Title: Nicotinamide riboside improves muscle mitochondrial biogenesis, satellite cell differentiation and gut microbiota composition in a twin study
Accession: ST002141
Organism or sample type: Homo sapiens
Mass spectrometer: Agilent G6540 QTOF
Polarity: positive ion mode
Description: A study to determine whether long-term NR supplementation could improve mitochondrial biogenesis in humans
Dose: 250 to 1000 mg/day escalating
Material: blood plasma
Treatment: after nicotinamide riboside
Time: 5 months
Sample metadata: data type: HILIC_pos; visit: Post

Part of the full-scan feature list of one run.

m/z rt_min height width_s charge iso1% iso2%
391.341 1.15 5.7e2 20 - - -
347.318 1.15 5.7e2 9 - - -
136.047 1.15 4.0e2 6 - - -
408.368 1.16 2.4e3 44 - - -
540.447 1.16 1.6e3 45 1 50 -
297.255 1.16 8.0e2 3 - - -
171.147 1.16 8.0e2 3 - - -
378.326 1.16 6.9e2 18 - - -
633.492 1.16 5.6e2 3 - - -
309.295 1.16 5.3e2 7 - - -
453.346 1.16 4.5e2 10 - - -
246.153 1.16 4.1e2 3 - - -
89.060 1.16 4.0e2 6 - - -
272.187 1.17 1.2e3 7 - - -
626.303 1.17 6.8e2 3 - - -
214.181 1.17 6.3e2 12 - - -
195.147 1.17 5.2e2 5 - - -
74.096 1.17 5.0e2 4 - - -
271.203 1.17 4.8e2 4 - - -
528.437 1.17 3.9e2 9 - - -
590.322 1.18 1.1e3 4 1 51 -
746.561 1.18 5.9e2 4 - - -
193.143 1.18 5.5e2 7 - - -
272.230 1.18 4.9e2 6 - - -
238.190 1.18 4.4e2 6 - - -
498.404 1.18 4.2e2 4 - - -
349.296 1.18 3.9e2 5 - - -
619.481 1.19 1.9e3 4 - - -
608.465 1.19 1.2e3 4 - - -
538.388 1.19 1.2e3 4 - - -
346.260 1.19 1.0e3 4 - - -
162.127 1.19 6.9e2 4 - - -
116.107 1.19 6.7e2 5 - - -
122.081 1.19 6.0e2 5 - - -
243.137 1.19 6.0e2 6 - - -
428.382 1.19 5.8e2 13 - - -
257.220 1.19 5.3e2 11 - - -
90.935 1.19 5.3e2 13 - - -
484.388 1.19 5.0e2 12 - - -
356.244 1.20 1.7e3 2 - - -
288.290 1.20 1.7e3 27 1 31 -
582.295 1.20 9.3e2 4 - - -
1111.674 1.20 8.0e2 2 - - -
606.295 1.20 7.1e2 4 - - -
328.213 1.20 6.1e2 6 - - -
208.133 1.20 5.5e2 3 - - -
633.230 1.20 5.1e2 3 - - -
209.163 1.20 4.4e2 4 - - -
170.127 1.20 4.3e2 4 - - -
566.323 1.21 1.7e3 4 1 30 -
206.114 1.21 1.2e3 3 - - -
312.326 1.21 1.1e3 29 - - -
676.287 1.21 1.0e3 3 - - -
613.257 1.21 7.7e2 5 - - -
122.054 1.21 7.0e2 13 - - -
153.139 1.21 6.4e2 4 - - -
623.289 1.21 5.4e2 5 - - -
617.466 1.21 5.3e2 6 - - -
811.609 1.21 4.7e2 7 - - -
732.545 1.21 4.3e2 13 - - -
109.076 1.21 4.1e2 13 - - -
199.180 1.21 4.0e2 10 - - -
562.327 1.22 2.1e3 3 1 34 -
402.286 1.22 1.6e3 4 - - -
620.499 1.22 1.6e3 3 1 48 -
299.139 1.22 1.3e3 5 - - -
1092.707 1.22 1.0e3 3 - - -
351.330 1.22 7.9e2 13 - - -
672.526 1.22 6.5e2 16 - - -
440.382 1.22 5.9e2 7 - - -
396.357 1.22 5.6e2 9 - - -
580.432 1.23 1.7e3 4 1 36 -
732.345 1.23 9.6e2 3 - - -
425.368 1.23 9.5e2 6 - - -
199.131 1.23 9.2e2 15 - - -
1023.681 1.23 8.0e2 2 1 84 70
679.514 1.23 5.0e2 7 - - -
257.224 1.23 4.6e2 8 - - -
532.443 1.23 4.4e2 5 - - -
385.351 1.23 4.3e2 10 - - -
615.254 1.23 4.3e2 4 - - -
560.310 1.24 2.1e3 4 1 37 -
227.175 1.24 2.1e3 8 - - -
504.344 1.24 1.7e3 4 - - -
611.247 1.24 9.4e2 3 - - -
621.274 1.24 8.6e2 4 - - -
1021.659 1.24 6.9e2 3 - - -
565.567 1.24 6.5e2 16 - - -
391.285 1.24 5.8e2 10 - - -
234.221 1.24 4.7e2 6 - - -
1281.934 1.24 4.5e2 14 - - -
618.487 1.25 1.1e3 4 - - -
537.536 1.25 1.0e3 17 - - -
513.419 1.25 8.7e2 18 - - -
721.583 1.25 7.3e2 4 - - -
564.311 1.25 7.2e2 2 - - -
612.249 1.25 6.5e2 3 - - -
312.156 1.25 6.1e2 9 - - -
762.590 1.25 5.0e2 10 - - -
384.348 1.26 1.3e3 13 - - -
593.334 1.26 1.0e3 4 - - -
591.317 1.26 8.3e2 4 - - -
229.197 1.26 6.9e2 6 - - -
282.278 1.26 5.9e2 12 - - -
381.341 1.26 5.7e2 26 - - -
585.375 1.26 5.6e2 4 - - -
744.460 1.26 4.7e2 2 - - -
1061.656 1.27 2.3e3 2 1 75 -
151.096 1.27 1.9e3 17 - - -
999.677 1.27 1.9e3 3 1 63 -
1029.688 1.27 1.4e3 2 1 60 -
717.554 1.27 1.2e3 4 1 42 -
596.367 1.27 1.0e3 4 1 33 -
601.265 1.27 9.9e2 5 1 52 -
619.258 1.27 9.7e2 2 - - -
100.112 1.27 7.3e2 9 - - -
210.161 1.27 6.4e2 8 - - -
665.460 1.27 4.0e2 16 - - -
128.107 1.27 3.8e2 7 - - -
502.329 1.28 1.8e3 7 1 34 -
227.172 1.28 1.6e3 4 - - -
598.385 1.28 8.8e2 4 - - -
576.401 1.28 6.2e2 5 - - -
251.156 1.28 5.8e2 5 - - -
262.252 1.28 5.7e2 21 - - -
720.569 1.28 5.3e2 4 - - -
243.134 1.28 5.2e2 4 - - -
316.320 1.28 4.9e2 6 - - -
288.219 1.28 4.8e2 7 - - -
1279.915 1.28 4.5e2 6 - - -
1303.911 1.28 4.2e2 12 - - -
156.138 1.28 4.1e2 7 - - -
538.539 1.28 4.0e2 13 - - -
1037.655 1.29 2.3e3 5 - - -
566.453 1.29 2.0e3 4 1 30 -
502.326 1.29 1.6e3 5 1 39 -
1005.690 1.29 1.4e3 3 - - -
466.330 1.29 1.3e3 4 - - -
975.674 1.29 1.2e3 4 1 53 -
271.166 1.29 7.5e2 6 - - -
1277.898 1.29 7.4e2 2 - - -
1301.897 1.29 3.7e2 4 - - -
185.078 1.30 1.5e3 5 - - -
595.256 1.30 1.4e3 3 - - -
128.082 1.30 1.3e3 2 - - -
333.299 1.30 5.9e2 10 - - -
558.352 1.30 5.7e2 3 - - -
365.343 1.30 4.5e2 5 - - -
1253.899 1.31 6.9e2 3 - - -
1059.761 1.31 6.5e2 4 - - -
256.262 1.31 4.8e2 5 - - -
688.519 1.31 4.7e2 22 - - -
691.539 1.31 4.3e2 7 - - -
155.117 1.31 4.2e2 6 - - -
159.153 1.31 4.0e2 16 - - -
1117.719 1.32 1.5e3 2 1 55 61
606.294 1.32 1.2e3 2 - - -
719.569 1.32 1.1e3 7 - - -
271.242 1.32 5.5e2 4 - - -
1096.602 1.32 4.7e2 7 - - -
272.187 1.33 1.5e3 4 - - -
582.294 1.33 1.4e3 3 - - -
679.510 1.33 6.3e2 37 - - -
454.376 1.33 4.1e2 6 - - -
1073.746 1.34 1.1e3 4 1 60 -
776.512 1.34 9.7e2 5 - - -
425.364 1.34 6.8e2 6 - - -
219.013 1.34 6.4e2 5 - - -
1081.717 1.34 5.8e2 2 - - -
557.446 1.34 5.2e2 14 - - -
562.423 1.35 7.6e2 4 - - -
152.023 1.35 5.5e2 5 - - -
623.286 1.35 4.9e2 5 - - -
556.339 1.35 4.8e2 4 - - -
172.119 1.36 1.9e3 4 - - -
136.049 1.36 1.4e3 4 - - -
562.327 1.36 1.1e3 5 - - -
506.359 1.37 2.3e3 4 1 30 -
72.044 1.37 4.9e2 4 - - -
1098.627 1.37 4.8e2 2 - - -
484.413 1.37 3.9e2 6 - - -
536.403 1.38 2.2e3 3 - - -
290.052 1.38 1.7e3 5 - - -
672.290 1.38 9.8e2 3 - - -
339.290 1.38 6.5e2 2 - - -
131.162 1.38 4.5e2 6 - - -
621.272 1.39 1.2e3 3 - - -
1084.646 1.39 1.2e3 2 - - -
534.357 1.39 1.0e3 4 1 35 -
1070.156 1.39 6.4e2 2 - - -
1055.702 1.39 6.2e2 3 - - -
580.406 1.39 6.1e2 4 - - -
1109.655 1.39 5.2e2 7 - - -
585.477 1.39 4.9e2 7 - - -
1057.720 1.39 3.9e2 4 - - -
330.228 1.40 2.1e3 3 - - -
1051.676 1.40 1.6e3 2 1 56 -
1053.689 1.40 1.1e3 2 - - -
217.014 1.40 1.0e3 7 - - -
1108.630 1.40 6.7e2 2 - - -
532.337 1.40 5.2e2 6 - - -
1279.915 1.40 4.8e2 7 - - -
1106.619 1.41 2.1e3 2 - - -
682.329 1.41 1.8e3 3 - - -
1583.001 1.41 9.0e2 2 1 88 -
530.324 1.41 7.3e2 3 - - -
578.389 1.41 6.9e2 6 - - -
333.247 1.41 6.3e2 4 - - -
987.641 1.42 1.6e3 3 - - -
337.274 1.42 9.1e2 3 - - -
619.257 1.42 7.6e2 2 - - -
1557.994 1.42 7.0e2 2 - - -
1055.136 1.42 5.0e2 4 2 156 -
528.440 1.42 4.3e2 6 - - -
1080.603 1.43 1.7e3 6 1 57 -
1068.580 1.43 5.3e2 4 1 71 -
1515.024 1.44 1.3e3 3 1 37 -
104.106 1.44 1.0e3 7 - - -
257.112 1.44 7.8e2 4 - - -
1254.904 1.44 4.8e2 5 - - -
671.319 1.44 4.7e2 4 - - -
1301.892 1.44 4.2e2 6 1 71 -
554.392 1.45 1.9e3 5 1 39 -
1532.989 1.45 1.2e3 4 - - -
1031.133 1.45 1.0e3 4 - - -
497.207 1.45 8.4e2 4 - - -
1278.294 1.45 5.1e2 3 2 87 -
313.274 1.46 2.2e3 3 - - -
1019.136 1.46 1.6e3 3 - - -
1030.128 1.46 9.3e2 4 - - -
1508.987 1.47 1.8e3 3 1 91 -
1484.988 1.47 1.4e3 3 1 66 -
318.227 1.47 7.2e2 4 - - -
771.468 1.47 6.6e2 2 - - -
336.315 1.47 5.9e2 3 - - -
1253.897 1.47 5.8e2 5 - - -
1255.909 1.47 5.3e2 3 - - -
283.238 1.47 3.9e2 4 - - -
595.258 1.48 1.3e3 5 1 46 -
1044.584 1.48 1.2e3 4 1 77 -
384.773 1.48 8.0e2 7 2 53 -
770.467 1.48 6.8e2 3 - - -
476.314 1.48 6.8e2 4 - - -
782.969 1.48 4.7e2 4 - - -
1032.143 1.48 4.5e2 4 - - -
542.423 1.48 4.1e2 6 - - -
783.969 1.48 4.0e2 4 - - -
987.641 1.49 2.3e3 3 1 62 -
1011.641 1.49 1.9e3 4 1 66 -
506.358 1.49 1.5e3 3 - - -
585.228 1.49 8.6e2 2 - - -
999.656 1.49 8.5e2 4 - - -
540.304 1.49 6.5e2 6 - - -
975.647 1.51 1.8e3 4 1 57 -
1001.665 1.51 1.7e3 4 1 66 -
506.324 1.51 1.1e3 4 - - -
232.064 1.51 7.9e2 3 - - -
1035.640 1.51 7.7e2 5 1 46 -
532.279 1.51 6.7e2 4 - - -
440.385 1.51 4.0e2 13 - - -
1023.647 1.51 4.0e2 5 1 68 -
640.318 1.52 1.6e3 4 - - -
480.308 1.52 1.6e3 3 - - -
504.306 1.52 1.2e3 4 - - -
86.071 1.52 8.6e2 4 - - -
574.315 1.52 7.7e2 6 - - -
150.127 1.52 6.6e2 9 - - -
560.306 1.52 5.3e2 12 - - -
195.148 1.52 5.1e2 7 - - -
454.374 1.52 3.7e2 6 - - -
132.101 1.53 2.2e3 4 - - -
244.191 1.53 1.1e3 13 - - -
565.566 1.53 7.8e2 6 - - -
1206.432 1.53 5.4e2 3 - - -
632.184 1.53 5.2e2 5 - - -
710.208 1.53 4.5e2 21 - - -
59.060 1.53 4.5e2 12 - - -
200.129 1.53 4.2e2 4 - - -
504.340 1.54 1.4e3 4 - - -
395.356 1.54 1.3e3 10 - - -
154.061 1.54 1.3e3 3 - - -
365.343 1.54 4.8e2 7 - - -
289.292 1.54 4.4e2 5 - - -
286.104 1.55 2.3e3 3 - - -
181.083 1.55 1.1e3 4 - - -
159.028 1.55 9.7e2 3 - - -
584.370 1.55 8.8e2 4 - - -
246.169 1.55 7.1e2 4 - - -
425.364 1.55 7.0e2 15 - - -
199.130 1.55 5.7e2 7 - - -
358.091 1.55 5.0e2 7 - - -
181.134 1.55 4.3e2 11 - - -
630.182 1.55 3.9e2 4 - - -
72.081 1.56 1.3e3 2 - - -
466.329 1.56 1.3e3 4 - - -
301.118 1.56 9.7e2 6 - - -
144.080 1.56 8.2e2 4 - - -
585.475 1.56 4.8e2 10 - - -
351.265 1.56 4.5e2 4 - - -
146.060 1.57 1.6e3 3 - - -
336.317 1.57 1.0e3 21 - - -
118.065 1.57 7.6e2 2 - - -
243.135 1.57 6.8e2 8 - - -
142.064 1.57 5.6e2 2 - - -
429.338 1.57 4.5e2 5 - - -
209.161 1.57 4.0e2 5 - - -
382.139 1.58 6.6e2 4 - - -
506.266 1.58 6.1e2 3 - - -
422.348 1.58 4.6e2 6 - - -
340.350 1.58 4.5e2 13 - - -
145.077 1.58 3.8e2 4 - - -
266.115 1.59 7.6e2 2 - - -
136.050 1.59 6.4e2 5 - - -
111.091 1.60 4.6e2 8 - - -
464.284 1.60 3.9e2 4 - - -
584.264 1.61 8.5e2 13 - - -
299.140 1.61 7.5e2 9 - - -
702.537 1.61 6.9e2 18 - - -
213.138 1.61 6.0e2 4 - - -
585.228 1.62 7.8e2 8 - - -
466.294 1.62 7.1e2 4 - - -
104.107 1.62 4.7e2 4 - - -
629.501 1.62 4.1e2 9 - - -
274.163 1.62 3.9e2 4 - - -
566.322 1.62 3.7e2 5 - - -
540.365 1.63 1.1e3 6 1 52 -
452.316 1.63 5.6e2 5 - - -
116.107 1.63 4.9e2 2 - - -
508.338 1.63 4.7e2 2 - - -
678.325 1.64 2.0e3 4 1 60 18
279.132 1.64 1.9e3 4 - - -
656.342 1.64 1.4e3 3 1 48 -
301.186 1.64 9.7e2 4 - - -
312.157 1.64 7.0e2 14 - - -
242.223 1.64 5.7e2 15 - - -
454.329 1.65 1.3e3 3 - - -
497.423 1.65 1.0e3 28 - - -
371.167 1.65 8.4e2 2 - - -
551.237 1.65 8.1e2 3 - - -
292.155 1.65 6.3e2 5 - - -
370.207 1.65 5.9e2 4 - - -
484.408 1.65 4.3e2 10 - - -
143.153 1.65 4.1e2 7 - - -
538.535 1.65 4.1e2 10 - - -
148.112 1.65 3.8e2 13 - - -
924.011 1.65 3.8e2 13 - - -
153.065 1.66 5.5e2 14 - - -
337.142 1.67 8.9e2 18 - - -
109.076 1.67 6.6e2 15 - - -
168.123 1.67 5.5e2 9 - - -
181.133 1.67 4.9e2 19 - - -
245.189 1.67 4.0e2 10 - - -
428.336 1.68 9.3e2 29 - - -
391.342 1.68 7.4e2 16 - - -
199.131 1.68 7.0e2 16 - - -
488.310 1.68 6.0e2 2 - - -
195.185 1.68 5.8e2 11 - - -
272.233 1.68 4.3e2 5 - - -
229.198 1.69 6.0e2 16 - - -
262.253 1.69 5.8e2 13 - - -
372.273 1.69 4.8e2 15 - - -
251.184 1.69 4.4e2 20 - - -
62.929 1.69 4.2e2 5 - - -
294.250 1.69 3.8e2 5 - - -
257.223 1.70 5.5e2 19 - - -
515.411 1.70 4.9e2 22 - - -
777.691 1.71 8.4e2 4 - - -
112.087 1.71 4.7e2 6 - - -
464.314 1.72 1.6e3 4 - - -
130.098 1.72 7.0e2 4 - - -
234.043 1.72 5.5e2 2 - - -
246.157 1.72 5.0e2 3 - - -
267.132 1.73 1.3e3 5 - - -
564.249 1.73 6.6e2 3 - - -
173.079 1.73 5.1e2 3 - - -
385.272 1.73 4.7e2 2 - - -
308.268 1.73 3.8e2 4 - - -
548.275 1.74 1.9e3 4 1 31 21
244.189 1.74 1.3e3 4 - - -
243.685 1.74 8.2e2 5 - - -
346.224 1.74 8.2e2 3 - - -
485.358 1.74 5.6e2 3 - - -
154.073 1.74 5.3e2 5 - - -
452.314 1.74 4.2e2 5 - - -
214.181 1.74 4.1e2 11 - - -
285.298 1.75 9.8e2 7 - - -
162.128 1.75 4.6e2 6 - - -
111.055 1.75 4.4e2 9 - - -
382.382 1.75 4.1e2 6 - - -
524.274 1.76 1.4e3 4 - - -
311.313 1.76 1.0e3 22 - - -
160.133 1.76 9.4e2 3 - - -
534.314 1.76 7.2e2 7 - - -
322.286 1.76 6.0e2 15 - - -
290.283 1.76 4.4e2 20 - - -
157.133 1.77 5.6e2 21 - - -
201.159 1.77 5.3e2 4 - - -
538.353 1.77 4.5e2 12 - - -
300.201 1.77 4.1e2 22 - - -
540.248 1.77 4.1e2 2 - - -
